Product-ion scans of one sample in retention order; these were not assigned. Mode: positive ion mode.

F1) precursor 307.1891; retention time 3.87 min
over 50%: 307.1882. 15 to 50%: 289.1776. up to 15%: 84.0808	86.0968.

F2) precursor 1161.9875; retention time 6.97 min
over 50%: 593.4762. 15 to 50%: 591.4852	592.4986.

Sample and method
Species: Bacillus subtilis
Instrument: Q Exactive
Preparation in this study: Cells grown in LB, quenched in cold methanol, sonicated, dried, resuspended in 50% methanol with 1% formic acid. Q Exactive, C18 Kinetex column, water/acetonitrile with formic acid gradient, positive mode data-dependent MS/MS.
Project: Bacillus-Fungus interaction IV
